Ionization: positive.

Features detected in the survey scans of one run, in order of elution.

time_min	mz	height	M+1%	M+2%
0.03	106.996	6.1e0	-	-
0.08	111.978	5.1e0	-	-
0.09	111.024	6.3e0	-	-
0.10	128.952	2.0e1	-	-
0.10	185.991	1.4e1	-	-
0.11	102.013	7.5e0	-	-
0.14	145.934	1.7e1	-	-
0.14	158.004	1.1e1	-	-
0.15	118.945	1.5e1	-	-
0.16	107.071	9.1e0	-	-
0.18	158.011	1.0e1	-	-
0.18	143.005	5.1e0	-	-
0.19	142.962	1.5e1	-	-
0.20	143.963	2.1e1	-	-
0.20	117.937	1.3e1	-	-
0.21	156.009	5.1e0	-	-
0.22	130.973	2.5e1	-	-
0.22	241.887	9.1e0	-	-
0.23	111.024	6.1e0	-	-
0.24	139.970	2.4e1	-	-
0.27	142.960	2.1e1	-	-
0.27	453.789	7.1e0	-	-
0.28	137.979	5.1e0	-	-
0.30	145.931	1.4e1	-	-
0.30	135.946	9.5e0	-	-
0.31	114.074	6.1e0	-	-
0.32	186.958	1.4e1	-	-
0.34	130.970	3.0e1	-	-
0.34	117.941	1.6e1	-	-
0.35	185.987	1.2e1	-	-
0.37	128.954	2.5e1	-	-
0.37	149.048	6.1e0	-	-
0.37	144.973	6.1e0	-	-
0.39	185.992	1.5e1	-	-
0.39	112.964	7.6e0	-	-
0.40	158.008	1.1e1	-	-
0.41	159.977	9.4e0	-	-
0.41	111.966	5.8e0	-	-
0.43	107.072	5.6e0	-	-
0.46	156.963	5.1e0	-	-
0.48	158.007	8.1e0	-	-
0.48	241.886	7.3e0	-	-
0.48	102.014	5.1e0	-	-
0.49	182.987	1.3e1	-	-
0.51	118.941	7.1e0	-	-
0.53	102.092	2.1e1	-	-
0.53	143.960	2.0e1	-	-
0.53	182.972	1.3e1	-	-
0.54	113.964	4.6e1	-	-
0.54	149.958	6.1e0	-	-
0.55	142.961	1.2e1	-	-
0.57	149.035	6.1e0	-	-
0.61	139.967	2.3e1	-	-
0.62	143.964	1.8e1	-	-
0.62	118.944	1.1e1	-	-
0.63	128.958	2.6e1	-	-
0.63	113.968	4.5e1	-	-
0.63	117.936	1.0e1	-	-
0.63	111.970	5.1e0	-	-
0.64	158.963	3.6e1	-	-
0.64	155.003	2.0e1	-	-
0.64	159.971	9.1e0	-	-
0.67	146.163	1.7e1	-	-
0.67	142.966	1.2e1	-	-
0.69	752.847	2.0e1	-	-
0.70	123.046	3.8e1	-	-
0.70	301.905	3.1e1	-	-
0.70	103.559	1.7e1	-	-
0.70	680.848	1.7e1	-	-
0.70	867.813	1.2e1	-	-
0.70	101.028	1.0e1	-	-
0.71	525.911	4.5e1	-	-
0.71	584.886	3.0e1	-	-
0.71	105.006	2.7e1	-	-
0.71	272.952	2.6e1	-	-
0.71	117.950	2.3e1	-	-
0.71	417.871	2.2e1	-	-
0.71	901.775	1.2e1	-	-
0.71	841.839	1.1e1	-	-
0.71	145.936	1.0e1	-	-
0.72	100.026	4.7e1	-	-
0.72	242.006	4.4e1	-	-
0.72	147.057	4.2e1	-	-
0.72	300.903	3.6e1	-	-
0.72	149.960	2.4e1	-	-
0.72	102.026	6.1e0	-	-
0.73	151.954	2.1e1	-	-
0.74	116.991	1.4e1	-	-
0.78	782.653	3.7e1	-	-
0.79	1002.547	4.6e1	-	-
0.79	1091.528	4.4e1	-	-
0.79	964.577	3.6e1	-	-
0.79	1019.531	3.5e1	-	-
0.79	1185.498	3.2e1	-	-
0.87	109.029	1.8e1	-	-
0.89	145.052	2.3e1	-	-
0.90	102.096	1.5e1	-	-
0.93	462.179	3.7e1	-	-
0.93	189.044	2.4e1	-	-
0.93	106.053	1.2e1	-	-
0.94	115.041	3.4e1	-	-
0.94	143.035	2.1e1	-	-
0.94	133.061	1.9e1	-	-
0.95	265.021	4.2e1	-	-
0.95	414.049	4.1e1	-	-
0.95	448.168	3.2e1	-	-
0.96	134.047	3.8e1	-	-
0.96	112.053	3.6e1	-	-
0.96	370.086	3.3e1	-	-
0.96	775.136	2.7e1	-	-
0.96	337.096	4.0e1	-	-
0.96	397.050	3.2e1	-	-
0.96	175.112	2.5e1	-	-
0.96	354.110	2.3e1	-	-
0.97	264.023	2.6e1	-	-
0.98	859.128	3.8e1	-	-
0.98	776.114	2.5e1	-	-
0.98	161.095	2.4e1	-	-
0.99	486.026	1.5e1	-	-
1.00	495.020	4.3e1	-	-
1.00	368.015	2.4e1	-	-
1.00	530.058	1.2e1	-	-
1.01	102.094	1.9e1	-	-
1.01	394.998	1.1e1	-	-
1.02	463.091	9.2e0	-	-
1.03	368.007	1.8e1	-	-
1.04	131.039	6.1e0	-	-
1.05	259.966	9.1e0	-	-
1.05	184.077	6.1e0	-	-
1.05	487.042	5.1e0	-	-
1.06	157.016	3.1e1	-	-
1.06	171.035	6.1e0	-	-
1.07	305.130	7.1e0	-	-
1.07	115.044	1.6e1	-	-
1.08	322.978	3.9e1	-	-
1.08	123.055	5.1e0	-	-
1.09	543.130	2.9e1	-	-
1.09	393.992	2.2e1	-	-
1.09	229.973	2.1e1	-	-
1.09	102.052	6.1e0	-	-
1.10	264.019	1.9e1	-	-
1.11	321.968	3.9e1	-	-
1.11	205.955	3.3e1	-	-
1.11	334.972	2.2e1	-	-
1.11	130.049	1.9e1	-	-
1.11	104.073	8.1e0	-	-
1.12	277.034	3.6e1	-	-
1.12	157.016	3.1e1	-	-
1.13	245.004	8.1e0	-	-
1.13	234.952	5.1e0	-	-
1.14	363.010	3.4e1	-	-
1.14	114.078	5.7e0	-	-
1.15	325.051	3.0e1	-	-
1.15	185.013	2.0e1	-	-
1.15	406.986	6.1e0	-	-
1.16	276.123	3.5e1	-	-
1.16	115.039	1.4e1	-	-
1.18	117.940	6.1e0	-	-
1.19	130.055	1.7e1	-	-
1.19	147.081	1.6e1	-	-
1.20	134.043	8.5e0	-	-
1.20	159.959	8.5e0	-	-
1.21	128.953	1.4e1	-	-
1.21	138.061	6.6e0	-	-
1.22	276.003	1.7e1	-	-
1.22	129.017	9.6e0	-	-
1.22	126.977	5.1e0	-	-
1.23	113.969	2.4e1	-	-
1.23	158.969	2.0e1	-	-
1.23	277.108	3.3e1	-	-
1.23	111.965	5.1e0	-	-
1.24	263.020	4.5e1	-	-
1.25	128.958	1.7e1	-	-
1.25	358.950	5.1e0	-	-
1.28	124.039	5.6e0	-	-
1.29	102.093	1.7e1	-	-
1.29	129.021	1.1e1	-	-
1.29	346.973	7.1e0	-	-
1.29	163.105	6.1e0	-	-
1.29	145.055	5.1e0	-	-
1.30	277.037	4.2e1	-	-
1.30	136.066	3.0e1	-	-
1.30	203.985	7.1e0	-	-
1.32	193.933	7.1e0	-	-
1.34	186.009	1.2e1	-	-
1.34	157.021	2.2e1	-	-
1.34	451.042	1.6e1	-	-
1.34	134.051	1.1e1	-	-
1.35	227.026	2.1e1	-	-
1.35	322.085	1.6e1	-	-
1.35	130.050	1.5e1	-	-
1.35	187.035	9.1e0	-	-
1.35	145.965	7.1e0	-	-
1.35	396.038	6.1e0	-	-
1.36	141.022	1.8e1	-	-
1.36	125.027	1.3e1	-	-
1.36	128.029	5.1e0	-	-
1.37	222.063	2.0e1	-	-
1.38	102.054	6.1e0	-	-
1.39	113.966	3.0e1	-	-
